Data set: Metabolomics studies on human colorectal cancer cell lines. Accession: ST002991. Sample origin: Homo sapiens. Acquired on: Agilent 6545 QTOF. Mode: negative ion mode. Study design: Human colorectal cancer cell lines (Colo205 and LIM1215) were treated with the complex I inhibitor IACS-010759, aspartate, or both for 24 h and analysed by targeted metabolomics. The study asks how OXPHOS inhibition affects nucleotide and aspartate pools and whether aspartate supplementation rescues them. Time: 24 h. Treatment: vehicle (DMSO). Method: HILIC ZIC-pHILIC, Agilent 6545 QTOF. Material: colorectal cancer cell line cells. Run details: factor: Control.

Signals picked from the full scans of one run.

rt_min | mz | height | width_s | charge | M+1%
28.72 | 230.986 | 1.9e4 | 4 | - | -
28.72 | 280.982 | 1.1e4 | 5 | - | -
28.72 | 388.890 | 9.2e3 | 4 | - | -
28.72 | 238.996 | 8.8e3 | 6 | - | -
28.73 | 94.981 | 3.2e5 | 5 | - | -
28.73 | 172.958 | 2.4e5 | 5 | - | -
28.73 | 336.898 | 2.3e5 | 4 | 1 | 23
28.73 | 396.863 | 2.1e5 | 4 | 1 | 28
28.73 | 474.842 | 2.0e5 | 5 | 1 | 36
28.73 | 94.993 | 1.6e5 | 5 | - | -
28.73 | 154.947 | 1.3e5 | 5 | - | -
28.73 | 172.973 | 1.2e5 | 5 | 1 | 10
28.73 | 336.919 | 1.2e5 | 4 | - | -
28.73 | 414.876 | 1.1e5 | 4 | - | -
28.73 | 396.885 | 1.1e5 | 4 | 1 | 26
28.73 | 474.866 | 1.1e5 | 5 | - | -
28.73 | 154.962 | 6.9e4 | 5 | - | -
28.73 | 76.971 | 6.3e4 | 5 | - | -
28.73 | 456.830 | 5.6e4 | 4 | 1 | 35
28.73 | 335.900 | 5.3e4 | 4 | - | -
28.73 | 395.867 | 4.8e4 | 4 | - | -
28.73 | 534.810 | 4.6e4 | 4 | 1 | 42
28.73 | 473.845 | 4.4e4 | 4 | - | -
28.73 | 136.937 | 3.3e4 | 5 | - | -
28.73 | 415.873 | 2.9e4 | 5 | - | -
28.73 | 413.878 | 2.8e4 | 5 | - | -
28.73 | 456.853 | 2.7e4 | 5 | - | -
28.73 | 552.819 | 2.7e4 | 3 | 1 | 38
28.73 | 173.957 | 2.7e4 | 5 | - | -
28.73 | 76.981 | 2.7e4 | 5 | - | -
28.73 | 335.921 | 2.6e4 | 5 | - | -
28.73 | 416.874 | 2.5e4 | 5 | 1 | 23
28.73 | 412.824 | 2.2e4 | 5 | 1 | 36
28.73 | 492.853 | 2.0e4 | 4 | 1 | 35
28.73 | 562.858 | 2.0e4 | 5 | 1 | 34
28.73 | 352.879 | 1.9e4 | 5 | - | -
28.73 | 588.848 | 1.8e4 | 5 | 1 | 41
28.73 | 174.956 | 1.8e4 | 5 | - | -
28.73 | 95.981 | 1.8e4 | 5 | - | -
28.73 | 570.834 | 1.6e4 | 5 | 1 | 44
28.73 | 136.951 | 1.6e4 | 5 | - | -
28.73 | 96.977 | 1.6e4 | 9 | - | -
28.73 | 234.922 | 1.5e4 | 5 | - | -
28.73 | 257.924 | 1.4e4 | 5 | - | -
28.73 | 415.897 | 1.4e4 | 5 | - | -
28.73 | 510.868 | 1.4e4 | 4 | 1 | 32
28.73 | 455.835 | 1.3e4 | 5 | - | -
28.73 | 640.830 | 1.1e4 | 5 | 1 | 42
28.73 | 533.813 | 1.0e4 | 4 | - | -
28.73 | 156.946 | 1.0e4 | 54 | - | -
28.73 | 648.816 | 9.9e3 | 4 | 1 | 38
28.73 | 318.886 | 9.7e3 | 5 | - | -
28.73 | 490.801 | 8.8e3 | 5 | - | -
28.73 | 95.992 | 8.6e3 | 6 | - | -
28.74 | 518.850 | 8.5e4 | 4 | 1 | 35
28.74 | 578.816 | 5.7e4 | 4 | 1 | 44
28.74 | 258.920 | 5.2e4 | 5 | 1 | 18
28.74 | 440.870 | 4.9e4 | 5 | 1 | 31
28.74 | 596.827 | 4.2e4 | 4 | 1 | 46
28.74 | 500.839 | 4.1e4 | 4 | 1 | 36
28.74 | 352.858 | 3.9e4 | 5 | 1 | 24
28.74 | 517.853 | 3.8e4 | 4 | - | -
28.74 | 700.800 | 2.9e4 | 4 | 1 | 49
28.74 | 440.892 | 2.6e4 | 5 | - | -
28.74 | 258.940 | 2.6e4 | 5 | - | -
28.74 | 674.805 | 2.5e4 | 4 | 1 | 53
28.74 | 577.819 | 2.5e4 | 4 | - | -
28.74 | 430.835 | 2.4e4 | 4 | 1 | 30
28.74 | 622.823 | 2.3e4 | 5 | 1 | 43
28.74 | 439.875 | 2.2e4 | 5 | - | -
28.74 | 595.829 | 2.2e4 | 4 | - | -
28.74 | 395.889 | 2.2e4 | 5 | - | -
28.74 | 656.793 | 1.9e4 | 4 | 1 | 53
28.74 | 274.881 | 1.8e4 | 5 | - | -
28.74 | 499.842 | 1.8e4 | 4 | - | -
28.74 | 699.802 | 1.8e4 | 4 | - | -
28.74 | 778.777 | 1.7e4 | 4 | 1 | 58
28.74 | 621.826 | 1.4e4 | 5 | - | -
28.74 | 638.782 | 1.3e4 | 4 | 1 | 47
28.74 | 682.790 | 1.2e4 | 4 | 1 | 59
28.74 | 673.807 | 1.2e4 | 4 | - | -
28.74 | 666.827 | 1.1e4 | 5 | 1 | 48
28.74 | 380.904 | 1.1e4 | 6 | 1 | 37
28.74 | 777.779 | 1.1e4 | 4 | - | -
28.74 | 752.783 | 1.0e4 | 4 | 1 | 54
28.74 | 692.817 | 9.8e3 | 4 | 1 | 49
28.74 | 399.861 | 9.6e3 | 3 | 1 | 43
28.74 | 233.942 | 9.4e3 | 5 | - | -
28.74 | 560.806 | 8.9e3 | 4 | - | -
28.74 | 726.794 | 8.7e3 | 4 | 1 | 54
28.74 | 760.766 | 8.7e3 | 4 | 1 | 73
28.76 | 232.924 | 1.3e5 | 5 | - | -
28.76 | 232.943 | 6.7e4 | 5 | - | -
28.76 | 292.911 | 6.2e4 | 5 | 1 | 20
28.76 | 310.902 | 5.4e4 | 5 | - | -
28.76 | 370.868 | 4.1e4 | 5 | 1 | 30
28.76 | 198.954 | 2.9e4 | 11 | - | -
28.76 | 310.922 | 2.6e4 | 6 | 1 | 24
28.76 | 370.888 | 2.0e4 | 5 | 1 | 27
28.76 | 233.924 | 1.8e4 | 5 | - | -
28.76 | 198.970 | 1.4e4 | 8 | - | -
28.76 | 115.921 | 1.2e4 | 6 | - | -
28.76 | 544.846 | 1.1e4 | 5 | 1 | 39
28.76 | 804.773 | 9.6e3 | 5 | 1 | 62
28.77 | 292.890 | 1.2e5 | 5 | 1 | 23
28.77 | 311.901 | 1.3e4 | 5 | - | -
28.77 | 312.903 | 9.3e3 | 5 | - | -
28.78 | 126.905 | 2.2e4 | 9 | - | -
28.78 | 126.919 | 1.1e4 | 10 | - | -
28.79 | 96.960 | 2.1e4 | 16 | - | -
28.80 | 242.961 | 1.2e4 | 14 | - | -
28.87 | 471.964 | 3.2e4 | 6 | - | -
28.99 | 135.945 | 2.3e4 | 21 | - | -
28.99 | 135.960 | 1.0e4 | 24 | - | -
28.99 | 137.940 | 8.7e3 | 24 | - | -
29.03 | 325.183 | 2.8e4 | 20 | - | -
29.04 | 435.105 | 2.4e4 | 5 | - | -
29.07 | 527.041 | 1.1e4 | 50 | - | -
29.08 | 336.919 | 1.4e4 | 5 | - | -
29.08 | 434.098 | 1.0e4 | 34 | - | -
29.09 | 252.014 | 5.0e4 | 112 | - | -
29.12 | 164.035 | 9.3e3 | 78 | - | -
29.31 | 435.106 | 2.1e4 | 8 | - | -
29.45 | 435.105 | 2.6e4 | 8 | - | -
29.45 | 172.958 | 1.5e4 | 11 | - | -
29.45 | 311.187 | 1.4e4 | 34 | 1 | 23
29.45 | 297.152 | 1.1e4 | 31 | 1 | 23
29.45 | 499.148 | 8.6e3 | 14 | 1 | 32
29.47 | 352.078 | 2.7e5 | 68 | 1 | 22
29.47 | 471.940 | 8.0e4 | 21 | - | -
29.47 | 471.964 | 4.2e4 | 21 | 1 | 5
29.47 | 526.041 | 3.4e4 | 22 | - | -
29.47 | 498.952 | 3.3e4 | 25 | 1 | 8
29.47 | 311.167 | 2.9e4 | 33 | 1 | 21
29.47 | 353.100 | 2.8e4 | 71 | - | -
29.47 | 336.898 | 1.8e4 | 7 | - | -
29.47 | 325.205 | 1.4e4 | 37 | 1 | 22
29.47 | 397.060 | 1.2e4 | 32 | 1 | 28
29.47 | 135.945 | 8.8e3 | 7 | - | -
29.49 | 339.199 | 1.6e4 | 33 | - | -
29.50 | 248.975 | 1.3e7 | 137 | 1 | 3
29.50 | 249.995 | 2.2e5 | 134 | - | -
29.50 | 1169.972 | 4.1e4 | 133 | 1 | 24
29.66 | 417.095 | 1.4e4 | 8 | - | -
29.93 | 494.969 | 9.7e3 | 102 | - | -
29.93 | 544.965 | 9.2e3 | 86 | - | -
30.30 | 230.986 | 3.3e4 | 7 | - | -
30.30 | 188.035 | 1.7e4 | 5 | 1 | 17
30.30 | 180.989 | 1.6e4 | 7 | - | -
30.30 | 288.974 | 1.5e4 | 5 | - | -
30.30 | 231.005 | 1.5e4 | 7 | - | -
30.30 | 338.972 | 1.5e4 | 5 | - | -
30.30 | 144.045 | 1.2e4 | 5 | - | -
30.30 | 538.958 | 1.2e4 | 7 | - | -
30.30 | 388.968 | 1.2e4 | 6 | - | -
30.30 | 130.993 | 1.2e4 | 7 | - | -
30.30 | 488.963 | 1.2e4 | 5 | - | -
30.30 | 438.965 | 1.0e4 | 6 | - | -
30.30 | 223.170 | 9.7e3 | 5 | - | -
30.30 | 294.982 | 9.5e3 | 7 | - | -
30.30 | 188.051 | 9.5e3 | 5 | - | -
30.31 | 280.983 | 2.5e4 | 9 | 1 | 10
30.31 | 344.978 | 1.9e4 | 9 | - | -
30.31 | 115.921 | 1.3e4 | 16 | - | -
30.31 | 560.873 | 1.1e4 | 103 | - | -
30.31 | 344.999 | 1.0e4 | 7 | - | -
30.32 | 126.905 | 1.9e4 | 33 | - | -
30.32 | 471.965 | 1.7e4 | 39 | - | -
30.32 | 336.898 | 1.5e4 | 9 | - | -
30.32 | 126.919 | 1.0e4 | 26 | - | -
30.33 | 435.084 | 4.9e4 | 114 | 1 | 25
30.33 | 252.034 | 2.6e4 | 113 | - | -
30.33 | 234.004 | 1.6e4 | 122 | - | -
30.34 | 418.076 | 9.3e3 | 101 | - | -
30.36 | 330.980 | 1.5e4 | 43 | - | -
30.36 | 281.002 | 1.2e4 | 11 | - | -
30.37 | 394.975 | 2.1e4 | 37 | 1 | 9
30.37 | 76.970 | 2.0e4 | 12 | - | -
30.37 | 394.997 | 9.9e3 | 37 | - | -
30.37 | 440.873 | 8.6e3 | 10 | 1 | 40
30.38 | 94.981 | 1.1e5 | 13 | - | -
30.38 | 94.993 | 5.4e4 | 13 | - | -
30.38 | 417.095 | 1.9e4 | 7 | - | -
30.38 | 444.973 | 1.6e4 | 74 | - | -
30.38 | 76.981 | 1.0e4 | 14 | - | -
30.38 | 337.925 | 9.4e3 | 79 | - | -
30.38 | 234.022 | 8.5e3 | 121 | - | -
30.39 | 337.905 | 2.1e4 | 76 | - | -
30.39 | 252.998 | 1.3e4 | 110 | - | -
30.39 | 255.233 | 1.1e4 | 68 | 1 | 23
30.40 | 417.073 | 3.4e4 | 117 | - | -
30.40 | 253.017 | 1.2e4 | 110 | - | -
30.40 | 283.264 | 1.1e4 | 93 | 1 | 23
30.41 | 190.014 | 1.1e4 | 129 | - | -
30.41 | 339.903 | 8.6e3 | 75 | - | -
30.69 | 806.988 | 1.6e4 | 134 | - | -
30.87 | 435.106 | 1.3e4 | 5 | - | -
30.92 | 805.986 | 8.5e4 | 137 | - | -
30.98 | 981.995 | 8.3e5 | 90 | - | -
30.98 | 352.098 | 9.0e3 | 3 | - | -
